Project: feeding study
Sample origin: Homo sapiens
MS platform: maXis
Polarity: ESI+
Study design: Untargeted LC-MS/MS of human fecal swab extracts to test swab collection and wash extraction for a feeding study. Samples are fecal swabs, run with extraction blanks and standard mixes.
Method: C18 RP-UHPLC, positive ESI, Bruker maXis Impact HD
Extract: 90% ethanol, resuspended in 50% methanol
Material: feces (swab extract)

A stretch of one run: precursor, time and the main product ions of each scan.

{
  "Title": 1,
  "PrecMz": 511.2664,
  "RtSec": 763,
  "mass": [121.0653, 123.0458, 137.0619, 179.0753, 179.1099, 181.0894, 183.0698, 193.0882, 195.1056, 197.0839, 209.0840, 221.1200, 223.1022, 237.1155, 251.1343, 265.1123, 267.1264, 279.1262, 295.1596, 323.1560, 509.2740, 511.2659],
  "I": [27, 100, 32, 22, 31, 63, 22, 44, 27, 29, 62, 40, 30, 47, 43, 42, 41, 21, 24, 24, 29, 41]
}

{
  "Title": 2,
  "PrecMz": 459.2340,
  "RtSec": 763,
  "mass": [121.0676, 123.0455, 137.0612, 165.0565, 179.0733, 181.0892, 183.0699, 195.1049, 197.0850, 209.0820, 223.0998, 237.1197, 251.1335, 253.1115, 253.1467, 255.1272, 267.1255, 269.1439, 329.1697, 457.2564, 457.3280, 459.2296],
  "I": [19, 100, 51, 24, 32, 48, 33, 40, 58, 26, 23, 40, 19, 23, 17, 82, 16, 40, 38, 30, 22, 16]
}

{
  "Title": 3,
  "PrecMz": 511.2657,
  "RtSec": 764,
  "mass": [123.0461, 137.0623, 179.0733, 181.0888, 193.0898, 195.1047, 197.0840, 205.0899, 209.0839, 223.1002, 235.1381, 237.1170, 249.1195, 251.1337, 253.1119, 265.1152, 267.1288, 279.1649, 293.1442, 325.1734, 509.2788, 511.2667],
  "I": [100, 42, 32, 69, 68, 31, 50, 26, 64, 48, 37, 58, 28, 28, 27, 36, 67, 26, 25, 26, 39, 46]
}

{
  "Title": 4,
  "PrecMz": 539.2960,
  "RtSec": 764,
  "mass": [121.0658, 123.0450, 181.0892, 193.0884, 195.1041, 197.0835, 209.0855, 221.1206, 223.1002, 235.1370, 237.1175, 251.1317, 255.1320, 265.1130, 267.1287, 277.1493, 279.1300, 293.1440, 295.1271, 295.1597, 537.2723, 539.3004],
  "I": [35, 100, 82, 32, 46, 49, 59, 38, 45, 58, 62, 43, 34, 35, 36, 36, 39, 33, 38, 51, 35, 36]
}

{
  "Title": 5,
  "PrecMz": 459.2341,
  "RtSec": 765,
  "mass": [123.0456, 123.0850, 137.0620, 138.0692, 165.0571, 177.0932, 181.0885, 183.0681, 193.0891, 195.1065, 197.0835, 209.0857, 223.1009, 237.1172, 251.1332, 253.1472, 255.1292, 267.1292, 269.1415, 325.1706, 329.1640, 457.2474],
  "I": [100, 17, 54, 23, 21, 19, 51, 38, 33, 20, 60, 21, 19, 32, 18, 21, 92, 27, 37, 23, 22, 22]
}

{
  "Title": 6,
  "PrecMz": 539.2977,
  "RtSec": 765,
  "mass": [123.0452, 137.0620, 177.0944, 179.1107, 181.0882, 193.0912, 195.1057, 209.0839, 223.1012, 235.1382, 237.1176, 251.1320, 253.1136, 267.1305, 277.1491, 279.1302, 281.1419, 293.1411, 295.1250, 295.1595, 537.3239, 539.3037],
  "I": [100, 39, 46, 36, 80, 36, 49, 64, 44, 46, 81, 58, 45, 32, 34, 47, 41, 35, 46, 57, 42, 45]
}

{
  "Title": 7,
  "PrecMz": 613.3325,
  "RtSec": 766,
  "mass": [123.0451, 137.0610, 179.0741, 181.0898, 195.1052, 197.0839, 209.0843, 221.1223, 223.1004, 237.1174, 251.1326, 253.1121, 255.1285, 295.1596, 309.1398, 311.1543, 313.1726, 329.1670, 341.1676, 611.3196, 611.3583, 613.3365],
  "I": [100, 55, 34, 55, 46, 39, 39, 34, 32, 71, 35, 68, 45, 36, 38, 58, 55, 88, 64, 31, 29, 35]
}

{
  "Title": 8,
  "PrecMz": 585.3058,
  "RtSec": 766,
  "mass": [123.0452, 137.0618, 181.0888, 183.0686, 193.0901, 195.1045, 197.0842, 209.0846, 211.0998, 223.1016, 237.1168, 253.1127, 255.1297, 267.1290, 295.1605, 313.1708, 323.1555, 325.1693, 329.1678, 341.1657, 583.2946, 585.3041],
  "I": [90, 51, 44, 27, 32, 42, 43, 58, 31, 29, 41, 26, 49, 45, 40, 29, 28, 25, 100, 39, 28, 27]
}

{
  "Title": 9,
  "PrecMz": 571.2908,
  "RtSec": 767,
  "mass": [121.0663, 123.0455, 137.0614, 179.0735, 181.0883, 183.0681, 193.0884, 195.1048, 197.0851, 209.0848, 223.0990, 237.1174, 251.1329, 253.1130, 255.1275, 265.1146, 267.1282, 269.1440, 295.1614, 311.1558, 313.1728, 329.1666],
  "I": [30, 100, 63, 29, 75, 34, 38, 65, 50, 65, 37, 49, 40, 40, 65, 31, 55, 37, 47, 47, 56, 88]
}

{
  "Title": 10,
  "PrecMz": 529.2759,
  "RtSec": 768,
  "mass": [121.0666, 123.0450, 137.0606, 181.0879, 193.0898, 195.1059, 197.0844, 209.0847, 211.1005, 223.1001, 237.1176, 251.1327, 253.1115, 255.1292, 267.1276, 281.1440, 283.1236, 325.1706, 329.1644, 527.2592, 527.2950, 529.2745],
  "I": [23, 89, 46, 66, 22, 43, 70, 100, 28, 32, 56, 21, 35, 37, 83, 24, 36, 27, 30, 34, 24, 49]
}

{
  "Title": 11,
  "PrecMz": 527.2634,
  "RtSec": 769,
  "mass": [123.0453, 137.0618, 163.0765, 179.0747, 179.1102, 181.0891, 193.0891, 195.1064, 197.0854, 209.0852, 221.1215, 223.0989, 235.1372, 237.1150, 251.1334, 255.1297, 267.1278, 281.1408, 283.1208, 323.1584, 525.2822, 525.3202],
  "I": [100, 36, 26, 21, 19, 55, 30, 25, 45, 81, 20, 50, 22, 42, 30, 34, 36, 23, 29, 22, 27, 21]
}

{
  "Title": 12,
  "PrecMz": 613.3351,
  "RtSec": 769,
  "mass": [121.0664, 123.0452, 137.0619, 179.1111, 181.0882, 183.0685, 193.0894, 195.1060, 197.0844, 209.0837, 223.0992, 237.1187, 251.1327, 253.1123, 255.1297, 295.1616, 309.1766, 311.1560, 313.1735, 323.1552, 329.1663, 341.1654],
  "I": [26, 100, 47, 25, 79, 44, 44, 52, 43, 35, 27, 32, 29, 24, 37, 49, 27, 42, 32, 33, 92, 34]
}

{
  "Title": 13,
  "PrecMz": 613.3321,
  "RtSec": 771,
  "mass": [123.0450, 137.0607, 165.0567, 179.0731, 181.0885, 193.0905, 195.1042, 197.0844, 209.0863, 223.1005, 237.1163, 251.1339, 255.1273, 295.1597, 311.1564, 313.1696, 325.1698, 329.1670, 341.1684, 369.1991, 611.3274, 613.3391],
  "I": [80, 47, 31, 27, 70, 33, 45, 38, 41, 37, 39, 33, 49, 57, 49, 33, 36, 100, 41, 38, 35, 32]
}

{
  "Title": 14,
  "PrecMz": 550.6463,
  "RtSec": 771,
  "mass": [123.0453, 137.0613, 181.0881, 183.0683, 191.0744, 193.0882, 195.1053, 197.0842, 205.0902, 209.0835, 211.1013, 223.0995, 235.1368, 237.1186, 255.1270, 267.1284, 279.1278, 295.1605, 298.3550, 307.1599, 311.1555, 550.6453],
  "I": [11, 3, 4, 3, 3, 3, 4, 6, 3, 4, 3, 5, 4, 4, 3, 3, 3, 4, 3, 3, 3, 100]
}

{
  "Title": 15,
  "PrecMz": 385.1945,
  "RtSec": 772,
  "mass": [121.0666, 123.0456, 125.0266, 137.0620, 163.0770, 165.0578, 179.0717, 179.1077, 181.0890, 183.0689, 193.0895, 195.1047, 197.0838, 209.0859, 221.1232, 223.1043, 237.1155, 251.1304, 253.1124, 255.1281, 256.1295, 295.1595],
  "I": [29, 66, 9, 14, 8, 9, 17, 10, 45, 54, 17, 20, 25, 11, 9, 10, 18, 9, 16, 100, 9, 8]
}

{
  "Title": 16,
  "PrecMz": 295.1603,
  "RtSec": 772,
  "mass": [123.0445, 123.0844, 137.0610, 137.1008, 163.0733, 179.0734, 180.0795, 181.0906, 183.0667, 195.1040, 207.1053, 221.1202, 223.0990, 235.0996, 235.1368, 236.1014, 237.1164, 238.1198, 265.1144, 293.1448, 293.1803, 295.1593],
  "I": [24, 11, 6, 5, 4, 93, 12, 5, 8, 17, 8, 13, 5, 11, 7, 5, 100, 12, 4, 27, 22, 36]
}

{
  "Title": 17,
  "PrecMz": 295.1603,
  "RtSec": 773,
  "mass": [123.0448, 135.1211, 137.0613, 137.0999, 161.0993, 179.0731, 179.1079, 180.0792, 181.0847, 183.0723, 195.1049, 207.1054, 219.1068, 221.1218, 223.1031, 235.1022, 235.1374, 237.1175, 238.1207, 293.1456, 293.1765, 295.1604],
  "I": [25, 5, 5, 6, 5, 100, 7, 11, 8, 7, 23, 16, 9, 14, 8, 10, 23, 80, 9, 23, 14, 39]
}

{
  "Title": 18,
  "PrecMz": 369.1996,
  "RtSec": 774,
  "mass": [121.0668, 123.0450, 137.0611, 165.0924, 179.0729, 179.1099, 181.0878, 183.0685, 193.0908, 197.0843, 209.0849, 221.1216, 223.1034, 237.1182, 255.1258, 293.1475, 295.1586, 309.1761, 311.1893, 367.1864, 367.2215, 369.1997],
  "I": [31, 77, 17, 16, 45, 16, 50, 71, 18, 15, 100, 17, 26, 98, 34, 14, 16, 16, 14, 39, 27, 43]
}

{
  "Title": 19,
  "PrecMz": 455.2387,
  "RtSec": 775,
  "mass": [123.0457, 125.0256, 137.0618, 179.0722, 181.0899, 183.0680, 193.0891, 195.1055, 197.0850, 209.0835, 223.0999, 235.1399, 237.1166, 249.1185, 251.1324, 255.1296, 265.1529, 267.1279, 269.1437, 295.1609, 453.2278, 455.2401],
  "I": [100, 26, 32, 32, 52, 39, 44, 41, 40, 82, 37, 38, 42, 21, 28, 40, 23, 51, 22, 28, 27, 30]
}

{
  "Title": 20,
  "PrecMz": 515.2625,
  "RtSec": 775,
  "mass": [121.0663, 123.0458, 137.0613, 165.0565, 181.0895, 183.0675, 193.0897, 195.1062, 197.0840, 209.0847, 211.1022, 223.1019, 237.1170, 251.1355, 253.1127, 255.1278, 267.1275, 271.1246, 283.1243, 295.1601, 325.1732, 513.2812],
  "I": [24, 100, 56, 20, 56, 27, 23, 48, 58, 51, 31, 29, 39, 26, 28, 57, 27, 20, 28, 26, 26, 29]
}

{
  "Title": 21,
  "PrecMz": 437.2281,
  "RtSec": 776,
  "mass": [123.0463, 181.0893, 191.0728, 193.0909, 195.1053, 207.1025, 209.0846, 221.1229, 223.1018, 235.1381, 237.1172, 251.0965, 251.1330, 265.1134, 267.1307, 293.1482, 307.1635, 309.1398, 435.2137, 435.2434, 435.2843, 437.2240],
  "I": [64, 24, 24, 55, 32, 25, 100, 27, 31, 38, 44, 22, 51, 29, 30, 30, 22, 22, 49, 38, 33, 79]
}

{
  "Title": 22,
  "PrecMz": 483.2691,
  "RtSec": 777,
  "mass": [123.0456, 137.0614, 177.0925, 179.0714, 179.1090, 181.0884, 183.0687, 193.0891, 195.1048, 197.0849, 209.0851, 221.1229, 223.1002, 235.1347, 237.1179, 251.1319, 255.1296, 277.1486, 295.1607, 481.2555, 481.2904, 483.2711],
  "I": [100, 52, 38, 40, 33, 81, 32, 71, 65, 38, 85, 40, 52, 41, 78, 36, 49, 42, 41, 45, 48, 63]
}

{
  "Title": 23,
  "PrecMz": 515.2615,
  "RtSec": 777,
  "mass": [123.0454, 137.0626, 165.0570, 177.0943, 179.0745, 181.0881, 183.0681, 195.1044, 197.0851, 209.0844, 211.1000, 223.1004, 237.1168, 251.1325, 253.1105, 253.1484, 255.1279, 267.1278, 269.1440, 311.1550, 325.1726, 513.2784],
  "I": [100, 46, 22, 23, 23, 61, 37, 57, 57, 47, 29, 35, 54, 33, 43, 25, 50, 45, 23, 33, 27, 41]
}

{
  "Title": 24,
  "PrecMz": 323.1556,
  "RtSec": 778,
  "mass": [121.0647, 123.0444, 123.0829, 137.0625, 169.0500, 177.0924, 179.0740, 181.0892, 183.0681, 191.0717, 193.0880, 209.0832, 235.1367, 237.1153, 263.1341, 263.1696, 265.1121, 267.1264, 321.1392, 321.1773, 321.2114, 323.1542],
  "I": [13, 15, 19, 10, 10, 15, 11, 10, 24, 25, 27, 18, 40, 18, 12, 30, 28, 16, 27, 29, 17, 100]
}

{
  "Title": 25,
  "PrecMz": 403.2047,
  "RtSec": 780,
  "mass": [123.0458, 123.0859, 137.0632, 138.0699, 139.0758, 165.0577, 179.0731, 179.1099, 181.0876, 183.0691, 195.1055, 197.0843, 197.1178, 211.0986, 219.1064, 255.1279, 256.1311, 317.2166, 329.1677, 347.2626, 401.2207, 401.3012],
  "I": [100, 10, 31, 11, 12, 11, 21, 10, 23, 33, 17, 45, 20, 32, 9, 90, 20, 9, 27, 14, 15, 12]
}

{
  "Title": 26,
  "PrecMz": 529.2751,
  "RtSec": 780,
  "mass": [123.0452, 137.0619, 179.0723, 181.0891, 183.0675, 193.0898, 195.1039, 197.0844, 207.1059, 209.0842, 223.1022, 237.1159, 251.1319, 255.1277, 267.1270, 281.1437, 283.1246, 295.1587, 329.1674, 339.1864, 527.2896, 529.2769],
  "I": [100, 63, 38, 73, 35, 38, 54, 60, 29, 87, 43, 58, 31, 52, 50, 33, 51, 41, 28, 24, 31, 40]
}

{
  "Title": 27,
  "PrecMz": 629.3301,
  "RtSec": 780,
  "mass": [123.0462, 137.0617, 179.0729, 181.0888, 183.0675, 195.1053, 197.0849, 209.0849, 223.1008, 237.1155, 253.1491, 255.1270, 267.1278, 295.1599, 311.1564, 313.1712, 323.1561, 325.1703, 327.1489, 329.1664, 341.1656, 367.1850],
  "I": [52, 45, 29, 47, 34, 57, 55, 51, 32, 40, 22, 46, 24, 26, 30, 41, 31, 30, 22, 100, 31, 22]
}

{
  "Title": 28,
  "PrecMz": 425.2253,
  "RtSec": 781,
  "mass": [121.0655, 123.0444, 163.0767, 165.0593, 179.0724, 179.1105, 181.0887, 183.0673, 193.0894, 195.1035, 209.0825, 221.1209, 223.0982, 235.1363, 237.1154, 267.1284, 293.1462, 295.1600, 365.2391, 423.2077, 423.2517, 425.2256],
  "I": [18, 100, 22, 22, 31, 27, 38, 45, 33, 42, 39, 21, 44, 38, 65, 19, 18, 37, 17, 30, 21, 34]
}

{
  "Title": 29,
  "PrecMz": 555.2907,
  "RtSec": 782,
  "mass": [123.0452, 137.0613, 179.0723, 181.0877, 193.0869, 195.1045, 197.0844, 209.0830, 223.1010, 235.1348, 237.1167, 251.1310, 255.1276, 267.1268, 295.1589, 309.1385, 309.1731, 311.1541, 325.1704, 552.6505, 553.3070, 555.2944],
  "I": [100, 26, 30, 58, 26, 28, 30, 46, 27, 25, 50, 28, 33, 26, 32, 25, 28, 35, 28, 61, 38, 23]
}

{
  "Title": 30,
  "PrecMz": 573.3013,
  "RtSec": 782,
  "mass": [123.0449, 137.0609, 181.0885, 193.0919, 195.1032, 197.0829, 209.0832, 211.0996, 223.1005, 235.1398, 237.1157, 255.1261, 267.1274, 271.1222, 283.1222, 295.1582, 311.1533, 313.1696, 329.1657, 571.2883, 571.3210, 573.3017],
  "I": [93, 52, 91, 26, 64, 58, 38, 29, 39, 27, 49, 61, 27, 28, 33, 42, 34, 49, 100, 28, 38, 36]
}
